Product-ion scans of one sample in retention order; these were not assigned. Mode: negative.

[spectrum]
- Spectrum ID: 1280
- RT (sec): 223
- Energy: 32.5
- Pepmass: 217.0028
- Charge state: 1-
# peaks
55.0400	0.02
59.0123	1.00
61.9867	0.04
136.8360	0.02
148.0728	0.02
174.9915	0.33
217.0028	0.28

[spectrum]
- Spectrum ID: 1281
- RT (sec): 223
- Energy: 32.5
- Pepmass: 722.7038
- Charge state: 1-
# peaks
59.0123	1.00
292.7798	0.03
303.2330	0.08
400.3230	0.04
591.0697	0.04
662.6664	0.05

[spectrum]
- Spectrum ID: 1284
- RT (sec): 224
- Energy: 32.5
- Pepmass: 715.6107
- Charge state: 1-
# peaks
51.9222	0.02
59.0123	1.00
182.8951	0.03
212.8159	0.04
279.2339	0.03

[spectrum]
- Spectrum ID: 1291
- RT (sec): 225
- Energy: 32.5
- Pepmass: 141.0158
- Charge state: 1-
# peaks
59.0122	1.00

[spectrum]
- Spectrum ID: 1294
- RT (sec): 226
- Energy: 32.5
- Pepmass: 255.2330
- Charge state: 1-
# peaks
255.2328	1.00
255.2880	0.01

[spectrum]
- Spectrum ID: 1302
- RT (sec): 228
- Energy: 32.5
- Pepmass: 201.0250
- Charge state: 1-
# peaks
57.0329	0.01
59.0123	1.00
87.0071	0.11
113.0595	0.03
133.0020	0.01
157.0346	0.07
159.0139	0.03
201.0247	0.21

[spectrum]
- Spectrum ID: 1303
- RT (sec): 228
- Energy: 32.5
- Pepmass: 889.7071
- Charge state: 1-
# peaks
148.0559	0.95
219.2315	0.87
625.0491	0.94
870.5369	1.00

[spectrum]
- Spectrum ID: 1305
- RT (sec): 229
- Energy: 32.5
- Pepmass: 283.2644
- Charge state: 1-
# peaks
283.1385	0.01
283.2642	1.00

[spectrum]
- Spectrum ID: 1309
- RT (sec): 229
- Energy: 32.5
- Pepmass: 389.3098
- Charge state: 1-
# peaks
59.0123	1.00

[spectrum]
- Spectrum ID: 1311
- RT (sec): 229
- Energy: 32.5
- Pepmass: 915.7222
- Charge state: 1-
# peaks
455.9525	0.93
495.9901	0.86
507.2935	1.00
829.7293	0.92

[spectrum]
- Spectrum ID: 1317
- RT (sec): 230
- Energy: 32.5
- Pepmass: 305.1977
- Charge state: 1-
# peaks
59.0122	0.32
72.9807	0.05
90.0836	0.05
141.0156	0.19
163.0797	0.05
219.0871	1.00
289.1663	0.46
305.1972	1.00

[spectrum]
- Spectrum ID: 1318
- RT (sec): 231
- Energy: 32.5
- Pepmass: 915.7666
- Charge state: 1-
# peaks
82.9743	0.74
92.9018	0.80
229.1202	0.95
301.0328	0.88
461.9217	1.00

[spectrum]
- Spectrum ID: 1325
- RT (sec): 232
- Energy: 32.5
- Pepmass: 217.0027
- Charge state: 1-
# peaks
59.0123	1.00
61.9868	0.04
132.9803	0.03
138.0711	0.01
170.8880	0.02
174.9916	0.43
186.7816	0.01
217.0025	0.28

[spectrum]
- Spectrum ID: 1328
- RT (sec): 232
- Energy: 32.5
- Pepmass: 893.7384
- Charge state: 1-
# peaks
112.2217	0.83
128.1467	0.77
135.2475	0.80
691.0374	1.00

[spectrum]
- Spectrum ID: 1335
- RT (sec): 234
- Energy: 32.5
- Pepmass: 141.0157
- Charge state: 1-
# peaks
59.0123	1.00
99.0049	0.01

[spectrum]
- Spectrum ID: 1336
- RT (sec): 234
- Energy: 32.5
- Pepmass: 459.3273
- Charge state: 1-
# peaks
51.0353	0.03
51.0373	0.05
62.9255	0.03
359.3029	0.04
459.3268	1.00

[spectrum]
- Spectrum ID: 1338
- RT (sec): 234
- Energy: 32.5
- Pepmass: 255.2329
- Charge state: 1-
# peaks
255.2328	1.00
255.2878	0.01

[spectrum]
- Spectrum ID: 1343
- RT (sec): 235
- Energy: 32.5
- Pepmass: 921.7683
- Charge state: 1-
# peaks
213.2062	0.92
364.3645	0.92
468.6908	0.91
487.1656	1.00
746.3087	0.95

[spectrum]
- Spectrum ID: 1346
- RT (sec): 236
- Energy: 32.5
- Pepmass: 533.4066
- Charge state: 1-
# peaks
59.0123	1.00
97.0953	0.02
218.9506	0.02
219.0872	0.13
387.2754	0.09
417.0570	0.03
434.5342	0.04
457.3567	0.11
473.3852	0.57
530.2021	0.03

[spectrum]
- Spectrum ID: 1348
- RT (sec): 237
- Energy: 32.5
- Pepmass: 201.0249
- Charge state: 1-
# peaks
57.0330	0.02
59.0123	1.00
87.0071	0.11
99.0431	0.02
99.9248	0.02
113.0593	0.02
125.0959	0.01
157.0344	0.10
159.0138	0.03
201.0246	0.20

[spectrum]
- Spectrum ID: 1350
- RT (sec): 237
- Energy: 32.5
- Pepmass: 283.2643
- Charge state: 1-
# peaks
283.1391	0.01
283.2640	1.00

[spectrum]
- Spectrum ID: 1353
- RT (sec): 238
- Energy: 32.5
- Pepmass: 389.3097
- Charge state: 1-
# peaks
59.0123	1.00

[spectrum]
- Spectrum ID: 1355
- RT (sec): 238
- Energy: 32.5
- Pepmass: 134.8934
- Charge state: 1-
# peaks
53.9678	0.01
55.0579	0.01
99.9244	0.03
134.8933	1.00

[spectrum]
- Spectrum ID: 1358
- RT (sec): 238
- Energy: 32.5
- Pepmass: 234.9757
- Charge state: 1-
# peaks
59.0123	1.00
102.9321	0.01
131.9705	0.02
141.8792	0.02
148.9380	0.02
207.9525	0.07

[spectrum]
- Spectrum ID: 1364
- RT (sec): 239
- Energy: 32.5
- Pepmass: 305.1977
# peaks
59.0123	0.30
71.0207	0.04
111.9723	0.05
141.0153	0.17
210.0882	0.04
219.0873	1.00
289.1661	0.60
305.1968	0.86

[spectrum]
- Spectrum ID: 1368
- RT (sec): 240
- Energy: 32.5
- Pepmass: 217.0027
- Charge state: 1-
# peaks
59.0123	1.00
61.9868	0.10
123.0932	0.02
132.9808	0.03
170.8868	0.06
174.9915	0.43
217.0025	0.31

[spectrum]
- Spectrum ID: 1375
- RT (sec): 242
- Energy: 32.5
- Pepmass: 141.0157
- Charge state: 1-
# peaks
59.0123	1.00

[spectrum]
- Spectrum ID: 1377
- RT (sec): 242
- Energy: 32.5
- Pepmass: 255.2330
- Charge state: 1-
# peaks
255.2328	1.00
255.2877	0.01

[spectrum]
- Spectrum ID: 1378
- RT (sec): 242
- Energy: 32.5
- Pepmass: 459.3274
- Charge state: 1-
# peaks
51.0374	0.05
59.0122	0.03
108.9557	0.02
121.9338	0.02
127.0215	0.02
283.2608	0.02
459.3273	1.00

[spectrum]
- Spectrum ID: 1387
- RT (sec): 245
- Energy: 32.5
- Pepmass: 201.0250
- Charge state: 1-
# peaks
57.0328	0.01
59.0123	1.00
87.0070	0.08
99.9244	0.02
103.0021	0.01
103.9254	0.01
113.0594	0.02
157.0344	0.08
159.0140	0.03
201.0247	0.22

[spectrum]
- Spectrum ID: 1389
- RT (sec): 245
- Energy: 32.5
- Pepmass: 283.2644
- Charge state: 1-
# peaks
283.1385	0.01
283.2642	1.00

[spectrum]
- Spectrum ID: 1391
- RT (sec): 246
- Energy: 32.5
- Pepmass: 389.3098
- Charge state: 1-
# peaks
59.0123	1.00

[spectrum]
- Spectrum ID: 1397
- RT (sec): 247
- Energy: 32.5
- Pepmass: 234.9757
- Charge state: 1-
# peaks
59.0123	1.00
88.9011	0.01
131.9713	0.02
148.9376	0.02
175.9621	0.02
207.9520	0.06
234.9758	0.02

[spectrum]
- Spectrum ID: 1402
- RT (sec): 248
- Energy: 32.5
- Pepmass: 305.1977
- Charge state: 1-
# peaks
59.0122	0.25
62.9786	0.05
77.8718	0.06
115.1075	0.06
141.0154	0.30
184.1355	0.06
219.0873	0.98
284.1937	0.05
289.1661	0.56
305.1972	1.00

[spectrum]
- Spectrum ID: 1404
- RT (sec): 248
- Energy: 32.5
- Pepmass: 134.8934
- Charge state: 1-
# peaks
99.9242	0.02
133.0339	0.01
134.8933	1.00

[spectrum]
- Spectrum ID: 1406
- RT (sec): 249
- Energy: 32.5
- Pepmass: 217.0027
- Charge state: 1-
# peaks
59.0123	1.00
61.9867	0.09
170.8867	0.05
174.9914	0.42
217.0025	0.30

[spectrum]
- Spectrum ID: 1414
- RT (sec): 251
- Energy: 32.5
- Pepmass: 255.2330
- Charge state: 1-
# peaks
255.1764	0.01
255.1900	0.01
255.2327	1.00
255.2878	0.01

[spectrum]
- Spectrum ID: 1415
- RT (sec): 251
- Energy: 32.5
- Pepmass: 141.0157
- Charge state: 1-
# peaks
59.0123	1.00

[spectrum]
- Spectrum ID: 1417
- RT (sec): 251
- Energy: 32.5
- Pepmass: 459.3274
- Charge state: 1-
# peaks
51.0353	0.02
51.0374	0.05
59.0120	0.03
75.9379	0.02
80.0487	0.02
83.0016	0.02
145.9930	0.02
193.0342	0.02
226.8203	0.02
459.3270	1.00

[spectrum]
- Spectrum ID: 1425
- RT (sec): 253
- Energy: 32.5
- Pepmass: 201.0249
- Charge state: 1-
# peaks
59.0123	1.00
87.0073	0.07
99.9244	0.02
113.0593	0.04
139.1113	0.01
157.0345	0.10
158.8937	0.01
159.0140	0.04
201.0249	0.23

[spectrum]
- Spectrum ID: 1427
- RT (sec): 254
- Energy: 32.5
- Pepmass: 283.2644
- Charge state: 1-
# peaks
283.1396	0.01
283.2642	1.00

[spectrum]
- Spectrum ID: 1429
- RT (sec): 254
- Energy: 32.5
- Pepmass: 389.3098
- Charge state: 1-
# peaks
59.0123	1.00

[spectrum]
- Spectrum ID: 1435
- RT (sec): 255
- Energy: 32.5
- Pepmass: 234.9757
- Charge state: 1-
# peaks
54.0156	0.01
54.9048	0.01
59.0123	1.00
64.0287	0.01
89.9243	0.01
102.9321	0.02
148.9375	0.03
175.9610	0.02
190.9293	0.01
190.9858	0.03
194.1880	0.01
207.9517	0.06

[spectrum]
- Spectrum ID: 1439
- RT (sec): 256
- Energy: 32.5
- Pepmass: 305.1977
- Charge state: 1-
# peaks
59.0122	0.48
141.0156	0.29
163.0780	0.06
177.1548	0.04
185.0538	0.04
219.0874	1.00
289.1664	0.48
305.1967	0.90

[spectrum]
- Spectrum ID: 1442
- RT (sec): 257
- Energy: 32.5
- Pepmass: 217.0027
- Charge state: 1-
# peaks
59.0123	1.00
61.9868	0.11
115.9195	0.03
132.9805	0.03
133.8284	0.02
170.8865	0.05
174.9916	0.44
217.0024	0.23

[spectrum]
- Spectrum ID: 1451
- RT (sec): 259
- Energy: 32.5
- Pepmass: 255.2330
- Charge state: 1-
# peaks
255.1765	0.01
255.1902	0.01
255.2328	1.00
255.2880	0.01

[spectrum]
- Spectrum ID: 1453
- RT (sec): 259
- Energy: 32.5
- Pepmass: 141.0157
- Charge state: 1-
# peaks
59.0122	1.00
91.5654	0.01

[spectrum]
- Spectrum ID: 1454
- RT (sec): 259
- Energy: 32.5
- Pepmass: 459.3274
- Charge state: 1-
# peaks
51.0374	0.05
59.0121	0.03
103.9445	0.03
267.7076	0.03
287.2813	0.03
459.3267	1.00

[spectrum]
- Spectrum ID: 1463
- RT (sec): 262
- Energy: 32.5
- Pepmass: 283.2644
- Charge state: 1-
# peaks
283.1388	0.01
283.2642	1.00

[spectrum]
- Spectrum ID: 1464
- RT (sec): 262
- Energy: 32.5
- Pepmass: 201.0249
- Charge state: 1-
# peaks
59.0123	1.00
68.0238	0.01
87.0072	0.10
111.0803	0.02
113.0592	0.04
157.0349	0.07
159.0137	0.05
201.0245	0.22

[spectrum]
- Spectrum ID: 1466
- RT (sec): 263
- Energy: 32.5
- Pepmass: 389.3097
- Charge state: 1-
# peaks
59.0122	1.00
91.5678	0.02

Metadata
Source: Homo sapiens
Instrument: Thermo Q Exactive Orbitrap
Study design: Untargeted lipidomics of whole blood from patients with maple syrup urine disease (MSUD), MSUD patients after liver transplantation, and healthy controls. The study asks how blood lipid profiles differ between these groups.
Preparation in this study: 10 uL whole blood extracted with 90 uL cold methanol, vortexed, centrifuged. Reversed-phase C18 (Kinetex), Q Exactive Orbitrap, positive and negative modes, full MS 125-1500 m/z, top 10 data-dependent MS2.
Clinical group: healthy control
Material: whole blood
Extract: methanol
Method: reversed-phase C18, negative mode
Data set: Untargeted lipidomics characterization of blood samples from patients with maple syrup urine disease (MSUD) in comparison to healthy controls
